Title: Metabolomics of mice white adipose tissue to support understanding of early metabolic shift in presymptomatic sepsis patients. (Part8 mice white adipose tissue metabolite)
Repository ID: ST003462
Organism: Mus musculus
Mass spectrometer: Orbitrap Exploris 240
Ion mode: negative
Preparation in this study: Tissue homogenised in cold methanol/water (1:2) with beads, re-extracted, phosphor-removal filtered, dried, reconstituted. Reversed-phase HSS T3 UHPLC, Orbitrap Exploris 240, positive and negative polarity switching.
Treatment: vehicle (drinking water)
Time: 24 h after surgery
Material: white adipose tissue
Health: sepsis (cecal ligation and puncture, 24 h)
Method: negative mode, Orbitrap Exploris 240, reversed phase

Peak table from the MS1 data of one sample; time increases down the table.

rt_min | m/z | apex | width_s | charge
5.54 | 316.018 | 4.9e4 | 3 | -
5.54 | 503.101 | 4.6e4 | 3 | -
5.54 | 511.149 | 4.5e4 | 3 | -
5.54 | 737.037 | 3.6e4 | 3 | -
5.54 | 621.914 | 3.6e4 | 4 | -
5.54 | 260.096 | 3.4e4 | 3 | -
5.55 | 385.032 | 2.1e5 | 3 | -
5.55 | 349.868 | 1.5e5 | 7 | -
5.55 | 143.935 | 1.2e5 | 12 | -
5.55 | 431.037 | 9.5e4 | 3 | -
5.55 | 103.920 | 4.4e4 | 43 | -
5.55 | 306.010 | 3.8e4 | 3 | -
5.55 | 454.027 | 3.3e4 | 4 | -
5.56 | 550.111 | 1.7e5 | 3 | -
5.56 | 265.004 | 1.3e5 | 2 | -
5.56 | 376.981 | 1.2e5 | 3 | -
5.56 | 467.933 | 1.1e5 | 3 | -
5.56 | 254.976 | 7.8e4 | 3 | -
5.56 | 158.908 | 7.1e4 | 8 | -
5.56 | 301.970 | 6.3e4 | 3 | -
5.56 | 377.989 | 5.8e4 | 3 | -
5.56 | 210.950 | 5.4e4 | 12 | -
5.56 | 321.971 | 5.1e4 | 3 | -
5.56 | 321.872 | 3.6e4 | 39 | -
5.57 | 298.966 | 1.8e5 | 3 | -
5.57 | 288.937 | 8.6e4 | 3 | -
5.57 | 455.933 | 7.5e4 | 3 | -
5.57 | 366.952 | 4.4e4 | 3 | -
5.57 | 630.866 | 3.8e4 | 3 | -
5.57 | 228.960 | 3.7e4 | 15 | -
5.57 | 117.056 | 3.5e4 | 3 | -
5.58 | 256.955 | 1.4e5 | 59 | -
5.58 | 172.830 | 1.0e5 | 75 | -
5.58 | 141.913 | 5.2e4 | 28 | -
5.61 | 209.834 | 1.9e5 | 13 | -
5.61 | 123.902 | 1.5e5 | 95 | -
5.61 | 187.873 | 1.4e5 | 14 | -
5.61 | 197.808 | 1.1e5 | 56 | -
5.61 | 223.902 | 1.0e5 | 15 | -
5.61 | 153.913 | 8.8e4 | 15 | -
5.61 | 119.908 | 7.2e4 | 3 | -
5.61 | 122.894 | 6.8e4 | 8 | -
5.61 | 226.900 | 5.8e4 | 15 | -
5.61 | 496.790 | 4.1e4 | 38 | -
5.61 | 157.863 | 4.1e4 | 15 | -
5.62 | 357.089 | 1.2e5 | 3 | -
5.62 | 134.988 | 9.8e4 | 60 | -
5.62 | 815.441 | 8.2e4 | 3 | 2
5.62 | 169.907 | 3.8e4 | 13 | -
5.62 | 344.866 | 3.7e4 | 28 | -
5.63 | 231.871 | 1.1e5 | 77 | -
5.63 | 188.986 | 8.7e4 | 3 | -
5.63 | 466.793 | 3.7e4 | 30 | -
5.64 | 455.787 | 3.3e4 | 39 | -
5.65 | 293.114 | 6.1e4 | 3 | -
5.65 | 408.789 | 3.3e4 | 57 | -
5.68 | 317.973 | 3.8e4 | 3 | -
5.69 | 217.119 | 1.0e5 | 3 | -
5.72 | 185.884 | 4.9e4 | 73 | -
5.73 | 511.793 | 1.1e5 | 36 | 1
5.73 | 123.878 | 9.1e4 | 69 | -
5.73 | 213.873 | 8.9e4 | 15 | -
5.73 | 189.870 | 8.0e4 | 14 | -
5.73 | 656.715 | 8.0e4 | 13 | -
5.73 | 453.786 | 7.7e4 | 49 | -
5.73 | 163.941 | 7.6e4 | 38 | -
5.73 | 179.936 | 5.9e4 | 15 | -
5.73 | 143.884 | 5.0e4 | 14 | -
5.73 | 263.866 | 3.4e4 | 37 | -
5.75 | 199.899 | 1.0e5 | 35 | -
5.75 | 275.918 | 3.5e4 | 35 | -
5.75 | 210.879 | 3.1e4 | 7 | -
5.75 | 259.816 | 3.1e4 | 20 | -
5.78 | 255.822 | 9.1e4 | 52 | -
5.78 | 119.908 | 8.7e4 | 5 | -
5.79 | 317.020 | 2.0e5 | 3 | -
5.79 | 88.040 | 1.6e5 | 3 | -
5.79 | 272.023 | 1.0e5 | 3 | -
5.79 | 288.067 | 8.0e4 | 3 | -
5.79 | 329.998 | 7.6e4 | 3 | -
5.79 | 286.091 | 6.0e4 | 3 | -
5.79 | 258.146 | 5.5e4 | 3 | -
5.79 | 385.008 | 5.5e4 | 3 | -
5.82 | 670.292 | 4.4e4 | 3 | -
5.85 | 498.785 | 3.9e4 | 33 | -
5.86 | 201.124 | 1.8e5 | 3 | -
5.86 | 133.907 | 1.1e5 | 15 | -
5.86 | 252.916 | 8.6e4 | 6 | -
5.86 | 283.856 | 7.6e4 | 6 | -
5.86 | 119.908 | 7.5e4 | 4 | -
5.86 | 242.888 | 6.9e4 | 20 | -
5.86 | 265.890 | 4.9e4 | 4 | -
5.86 | 101.934 | 4.1e4 | 4 | -
5.86 | 232.859 | 3.3e4 | 4 | -
5.86 | 145.881 | 3.3e4 | 21 | -
5.86 | 509.797 | 3.1e4 | 12 | -
5.88 | 129.936 | 1.9e5 | 4 | -
5.88 | 163.847 | 1.9e5 | 41 | -
5.88 | 219.863 | 1.7e5 | 54 | -
5.88 | 238.875 | 1.5e5 | 60 | -
5.88 | 195.811 | 9.5e4 | 28 | -
5.88 | 230.843 | 7.7e4 | 56 | -
5.88 | 91.912 | 7.6e4 | 80 | -
5.88 | 165.844 | 7.1e4 | 21 | -
5.88 | 85.947 | 6.9e4 | 4 | -
5.88 | 199.805 | 5.6e4 | 6 | -
5.88 | 611.718 | 3.7e4 | 33 | -
5.88 | 163.897 | 3.6e4 | 2 | -
5.88 | 115.921 | 3.3e4 | 12 | -
5.88 | 500.785 | 3.2e4 | 15 | -
5.89 | 231.135 | 1.2e5 | 3 | -
5.89 | 257.819 | 8.4e4 | 54 | -
5.94 | 223.840 | 4.0e4 | 67 | -
5.97 | 465.787 | 8.4e4 | 35 | -
5.97 | 195.855 | 3.0e4 | 70 | -
5.98 | 259.130 | 1.3e5 | 2 | -
5.99 | 308.864 | 8.3e4 | 59 | -
5.99 | 285.909 | 4.9e4 | 85 | -
6.00 | 239.903 | 1.9e5 | 95 | -
6.00 | 212.882 | 4.4e4 | 87 | -
6.00 | 556.720 | 4.3e4 | 26 | -
6.00 | 161.894 | 3.1e4 | 82 | -
6.01 | 227.104 | 4.5e4 | 2 | -
6.01 | 298.835 | 4.2e4 | 15 | -
6.01 | 262.858 | 3.4e4 | 36 | -
6.04 | 582.191 | 9.2e4 | 3 | -
6.06 | 129.056 | 1.8e5 | 3 | -
6.06 | 251.104 | 7.3e4 | 2 | -
6.06 | 309.955 | 6.3e4 | 4 | -
6.06 | 319.984 | 6.2e4 | 3 | -
6.06 | 264.957 | 3.7e4 | 3 | -
6.06 | 274.960 | 3.2e4 | 81 | -
6.07 | 274.986 | 3.1e4 | 3 | -
6.08 | 285.853 | 5.9e4 | 8 | -
6.09 | 171.012 | 1.9e5 | 3 | -
6.11 | 133.907 | 9.6e4 | 42 | -
6.11 | 185.875 | 6.1e4 | 10 | -
6.11 | 163.897 | 3.8e4 | 4 | -
6.11 | 203.844 | 3.6e4 | 10 | -
6.12 | 221.842 | 1.9e5 | 72 | -
6.12 | 229.156 | 1.3e5 | 3 | -
6.12 | 228.846 | 1.1e5 | 59 | -
6.12 | 246.965 | 4.4e4 | 70 | -
6.13 | 288.157 | 7.4e4 | 3 | -
6.14 | 275.880 | 6.3e4 | 74 | -
6.15 | 203.082 | 1.3e5 | 3 | -
6.15 | 349.013 | 8.3e4 | 3 | -
6.15 | 348.005 | 7.2e4 | 2 | -
6.16 | 134.875 | 4.4e4 | 66 | -
6.16 | 252.830 | 3.1e4 | 19 | -
6.17 | 240.855 | 8.0e4 | 67 | -
6.17 | 145.051 | 6.4e4 | 4 | -
6.17 | 130.875 | 4.6e4 | 68 | -
6.19 | 238.858 | 1.2e5 | 66 | -
6.20 | 164.836 | 1.9e5 | 58 | -
6.20 | 235.109 | 1.2e5 | 3 | -
6.20 | 117.056 | 9.2e4 | 3 | -
6.20 | 265.119 | 7.8e4 | 3 | -
6.20 | 265.877 | 4.5e4 | 32 | -
6.20 | 174.829 | 4.3e4 | 38 | -
6.20 | 243.033 | 4.2e4 | 4 | -
6.21 | 265.851 | 8.3e4 | 64 | -
6.21 | 254.929 | 5.3e4 | 3 | -
6.21 | 267.848 | 5.0e4 | 54 | -
6.21 | 158.847 | 4.1e4 | 49 | -
6.21 | 301.923 | 3.6e4 | 3 | -
6.21 | 197.043 | 3.2e4 | 3 | -
6.21 | 306.005 | 3.1e4 | 5 | -
6.22 | 309.955 | 7.6e4 | 3 | -
6.22 | 319.984 | 6.8e4 | 4 | -
6.22 | 141.868 | 6.5e4 | 46 | -
6.22 | 264.957 | 6.4e4 | 3 | -
6.22 | 274.986 | 6.4e4 | 3 | -
6.22 | 214.880 | 4.9e4 | 24 | -
6.22 | 187.842 | 3.9e4 | 19 | -
6.22 | 420.916 | 3.2e4 | 3 | -
6.23 | 197.890 | 1.6e5 | 68 | -
6.23 | 189.858 | 1.5e5 | 55 | -
6.23 | 159.878 | 3.4e4 | 43 | -
6.25 | 293.114 | 1.5e5 | 2 | -
6.25 | 191.860 | 4.2e4 | 36 | -
6.25 | 193.857 | 3.6e4 | 36 | -
6.28 | 126.874 | 4.3e4 | 7 | -
6.29 | 168.836 | 1.1e5 | 75 | -
6.30 | 282.989 | 1.3e5 | 3 | -
6.30 | 324.920 | 5.7e4 | 4 | -
6.30 | 340.836 | 4.0e4 | 93 | -
6.30 | 295.880 | 3.9e4 | 6 | -
6.30 | 314.891 | 3.9e4 | 3 | -
6.30 | 191.843 | 3.7e4 | 34 | -
6.30 | 369.902 | 3.2e4 | 3 | -
6.32 | 146.935 | 3.2e4 | 53 | -
6.34 | 170.833 | 1.7e5 | 75 | -
6.36 | 165.019 | 1.7e5 | 4 | -
6.36 | 121.029 | 6.7e4 | 5 | -
6.38 | 153.900 | 1.7e5 | 72 | -
6.38 | 297.827 | 7.3e4 | 73 | -
6.38 | 143.865 | 4.0e4 | 73 | -
6.39 | 318.798 | 7.3e4 | 28 | -
6.39 | 176.979 | 3.2e4 | 43 | -
6.40 | 157.872 | 2.0e5 | 94 | -
6.41 | 136.872 | 5.6e4 | 60 | -
6.42 | 213.915 | 1.6e5 | 79 | -
6.42 | 391.116 | 7.0e4 | 3 | -
6.44 | 214.867 | 5.0e4 | 29 | -
6.45 | 178.051 | 8.1e4 | 3 | -
6.45 | 293.151 | 6.2e4 | 3 | -
6.45 | 289.895 | 4.4e4 | 51 | -
6.45 | 224.909 | 3.3e4 | 32 | -
6.46 | 210.885 | 5.8e4 | 70 | -
6.46 | 125.899 | 5.3e4 | 58 | -
6.46 | 339.807 | 4.3e4 | 41 | -
6.47 | 213.964 | 1.1e5 | 4 | -
6.48 | 246.992 | 1.4e5 | 3 | -
6.48 | 174.865 | 4.9e4 | 69 | -
6.48 | 325.833 | 4.2e4 | 16 | -
6.48 | 330.827 | 3.1e4 | 15 | -
6.49 | 138.907 | 1.4e5 | 82 | -
6.49 | 316.801 | 1.0e5 | 64 | -
6.49 | 269.975 | 7.5e4 | 5 | -
6.49 | 242.852 | 5.0e4 | 73 | -
6.49 | 327.831 | 3.7e4 | 58 | -
6.51 | 203.886 | 1.2e5 | 71 | -
6.51 | 271.166 | 5.3e4 | 3 | -
6.51 | 193.839 | 4.6e4 | 41 | -
6.51 | 279.866 | 3.1e4 | 56 | -
6.53 | 201.889 | 2.0e5 | 77 | -
6.53 | 263.140 | 1.7e5 | 3 | -
6.53 | 148.879 | 1.5e5 | 78 | -
6.53 | 157.899 | 1.1e5 | 71 | -
6.53 | 279.905 | 8.9e4 | 43 | -
6.53 | 240.872 | 6.7e4 | 59 | -
6.53 | 159.897 | 6.1e4 | 28 | -
6.53 | 150.876 | 5.2e4 | 37 | -
6.53 | 171.879 | 4.1e4 | 29 | -
6.53 | 269.877 | 3.1e4 | 29 | -
6.57 | 185.845 | 2.1e5 | 66 | -
6.57 | 270.971 | 6.3e4 | 46 | -
6.58 | 243.890 | 1.6e5 | 72 | -
6.58 | 248.887 | 1.5e5 | 80 | -
6.59 | 243.171 | 1.3e5 | 3 | -
6.59 | 233.861 | 1.1e5 | 66 | -
6.61 | 220.896 | 5.2e4 | 60 | -
6.62 | 210.867 | 6.2e4 | 61 | -
6.62 | 303.926 | 4.7e4 | 7 | -
6.62 | 281.902 | 3.2e4 | 36 | -
6.63 | 248.904 | 1.1e5 | 85 | -
6.63 | 178.880 | 6.0e4 | 69 | -
6.64 | 199.887 | 5.7e4 | 63 | -
6.65 | 524.775 | 4.3e4 | 56 | -
6.66 | 224.895 | 1.4e5 | 57 | -
6.66 | 328.827 | 1.1e5 | 83 | -
6.66 | 169.925 | 9.2e4 | 80 | -
6.66 | 159.066 | 8.2e4 | 3 | -
6.66 | 235.858 | 7.8e4 | 68 | -
6.66 | 214.926 | 3.6e4 | 41 | -
6.67 | 211.018 | 1.4e5 | 3 | -
6.68 | 243.171 | 1.3e5 | 3 | -
6.70 | 358.198 | 1.2e5 | 3 | -
6.72 | 163.929 | 1.1e5 | 73 | -
6.72 | 195.874 | 8.0e4 | 61 | -
6.72 | 204.897 | 5.6e4 | 58 | -
6.73 | 158.908 | 6.8e4 | 85 | -
6.73 | 394.817 | 3.1e4 | 78 | -
6.74 | 121.029 | 1.8e5 | 3 | -
6.74 | 331.907 | 1.7e5 | 6 | 1
6.74 | 341.935 | 1.2e5 | 7 | 1
6.74 | 225.008 | 7.3e4 | 7 | -
6.74 | 206.855 | 4.4e4 | 44 | -
6.74 | 94.917 | 3.8e4 | 40 | -
6.75 | 401.241 | 6.6e4 | 2 | -
6.75 | 374.222 | 5.0e4 | 2 | -
6.75 | 155.897 | 5.0e4 | 33 | -
6.75 | 181.853 | 3.6e4 | 22 | -
6.76 | 207.012 | 9.8e4 | 3 | -
6.76 | 245.887 | 6.9e4 | 53 | -
6.76 | 452.238 | 6.0e4 | 3 | -
6.78 | 377.912 | 3.7e4 | 4 | -
6.79 | 154.974 | 4.4e4 | 43 | -
6.79 | 168.989 | 4.0e4 | 4 | -
6.81 | 513.200 | 5.3e4 | 3 | -
6.82 | 92.920 | 9.4e4 | 81 | -
6.82 | 328.224 | 7.5e4 | 3 | -
6.83 | 271.065 | 6.4e4 | 3 | -
6.83 | 199.007 | 5.5e4 | 3 | -
6.84 | 492.161 | 8.4e4 | 3 | -
6.84 | 377.042 | 7.1e4 | 2 | -
6.84 | 289.934 | 6.8e4 | 53 | -
6.84 | 367.013 | 5.2e4 | 3 | -
6.85 | 277.156 | 1.6e5 | 4 | -
6.85 | 236.979 | 1.0e5 | 3 | -
6.85 | 331.036 | 7.6e4 | 3 | -
6.85 | 133.907 | 6.8e4 | 9 | -
6.85 | 422.079 | 3.7e4 | 3 | -
6.85 | 247.119 | 3.1e4 | 3 | -
6.86 | 301.914 | 2.0e5 | 3 | -
6.86 | 311.943 | 1.6e5 | 3 | -
6.86 | 357.948 | 1.4e5 | 3 | -
6.86 | 347.919 | 1.4e5 | 3 | -
6.86 | 328.995 | 1.1e5 | 3 | -
6.86 | 329.953 | 9.4e4 | 2 | -
6.86 | 337.891 | 9.3e4 | 3 | -
6.86 | 339.888 | 5.5e4 | 3 | -
6.86 | 302.913 | 3.8e4 | 3 | -
6.86 | 134.914 | 3.2e4 | 43 | -
6.86 | 205.014 | 3.2e4 | 17 | -
6.86 | 319.924 | 3.1e4 | 3 | -
6.87 | 151.884 | 6.4e4 | 59 | -
6.87 | 271.893 | 5.5e4 | 33 | -
6.88 | 179.035 | 9.2e4 | 4 | -
6.88 | 222.985 | 3.1e4 | 15 | -
6.89 | 149.887 | 2.0e5 | 67 | -
6.91 | 289.141 | 1.7e5 | 3 | -
6.91 | 243.135 | 9.3e4 | 3 | -
6.91 | 131.071 | 6.7e4 | 7 | -
6.91 | 198.114 | 3.2e4 | 3 | -
6.92 | 311.140 | 5.7e4 | 3 | -
6.92 | 250.884 | 5.2e4 | 72 | -
6.94 | 253.919 | 1.3e5 | 54 | -
6.94 | 462.186 | 1.1e5 | 3 | -
6.94 | 159.916 | 1.1e5 | 58 | -
6.94 | 146.961 | 8.6e4 | 140 | -
6.95 | 384.175 | 1.4e5 | 3 | -
6.95 | 660.843 | 1.2e5 | 3 | 2
6.95 | 683.845 | 7.9e4 | 3 | 2
6.95 | 330.204 | 3.8e4 | 5 | -
6.96 | 333.178 | 8.2e4 | 3 | -
6.96 | 219.951 | 4.0e4 | 51 | -
6.96 | 378.203 | 3.4e4 | 3 | -
6.97 | 372.214 | 9.5e4 | 3 | -
6.97 | 514.325 | 6.5e4 | 3 | -
6.97 | 487.306 | 4.8e4 | 3 | -
6.97 | 216.883 | 3.8e4 | 41 | -
6.98 | 102.934 | 5.4e4 | 45 | -
6.99 | 280.952 | 1.6e5 | 3 | -
6.99 | 271.929 | 6.7e4 | 53 | -
6.99 | 146.935 | 3.2e4 | 21 | -
7.00 | 171.066 | 1.9e5 | 3 | -
7.00 | 752.335 | 1.3e5 | 3 | 2
7.00 | 342.240 | 5.9e4 | 7 | -
7.00 | 172.098 | 5.4e4 | 3 | -
7.00 | 196.025 | 4.6e4 | 3 | -
7.00 | 456.233 | 3.4e4 | 5 | -
7.02 | 234.924 | 1.3e5 | 61 | -
7.02 | 199.043 | 8.8e4 | 3 | -
7.02 | 133.907 | 7.4e4 | 16 | -
7.02 | 101.981 | 5.2e4 | 44 | -
7.02 | 163.897 | 3.9e4 | 20 | -
7.03 | 180.989 | 1.4e5 | 4 | -
7.03 | 119.908 | 8.9e4 | 15 | -
7.03 | 223.902 | 5.5e4 | 19 | -
7.03 | 137.024 | 5.4e4 | 3 | -
7.03 | 226.892 | 5.1e4 | 14 | -
7.03 | 222.950 | 3.2e4 | 29 | -
7.04 | 197.963 | 1.2e5 | 44 | -
7.05 | 334.036 | 8.5e4 | 3 | -
7.05 | 324.007 | 7.8e4 | 3 | -
7.05 | 387.940 | 6.5e4 | 3 | -
7.05 | 377.912 | 4.9e4 | 3 | -
7.05 | 241.054 | 4.1e4 | 3 | -
7.05 | 155.144 | 3.1e4 | 3 | -
7.06 | 557.331 | 1.2e5 | 3 | -
7.06 | 201.113 | 7.3e4 | 2 | -
7.06 | 157.087 | 5.5e4 | 6 | -
7.06 | 152.978 | 5.1e4 | 55 | -
7.06 | 225.008 | 3.3e4 | 6 | -
7.06 | 333.156 | 3.2e4 | 10 | -
7.07 | 182.989 | 8.1e4 | 8 | -
7.07 | 217.108 | 7.8e4 | 3 | -
7.07 | 514.325 | 5.9e4 | 3 | -
7.07 | 487.306 | 4.7e4 | 3 | -
7.07 | 565.322 | 4.2e4 | 3 | -
7.08 | 285.080 | 6.2e4 | 3 | -
7.08 | 293.996 | 3.2e4 | 3 | -
7.09 | 230.986 | 1.3e5 | 3 | -
7.09 | 304.025 | 6.9e4 | 3 | -
7.09 | 255.087 | 6.9e4 | 3 | -
7.09 | 175.098 | 4.7e4 | 3 | -
7.11 | 394.903 | 7.3e4 | 29 | -
7.11 | 257.103 | 3.6e4 | 3 | -
7.11 | 131.952 | 3.4e4 | 44 | -
7.12 | 711.441 | 5.8e4 | 3 | -
7.15 | 213.015 | 4.2e4 | 7 | -
7.15 | 504.233 | 3.3e4 | 3 | -
7.16 | 390.240 | 9.7e4 | 3 | 1
7.16 | 243.124 | 7.7e4 | 5 | -
7.17 | 343.140 | 8.9e4 | 3 | -
7.17 | 356.255 | 6.1e4 | 7 | -
7.17 | 193.051 | 4.7e4 | 3 | -
7.17 | 411.127 | 4.6e4 | 3 | -
7.17 | 297.134 | 3.6e4 | 3 | -
7.18 | 195.103 | 6.0e4 | 3 | -
7.18 | 157.087 | 5.9e4 | 3 | -
7.18 | 151.113 | 4.8e4 | 3 | -
7.18 | 390.907 | 3.7e4 | 33 | -
7.18 | 102.957 | 3.6e4 | 80 | -
7.18 | 186.904 | 3.1e4 | 35 | -
7.19 | 299.919 | 1.3e5 | 31 | 1
7.19 | 398.191 | 6.3e4 | 3 | -
7.19 | 142.914 | 5.6e4 | 5 | -
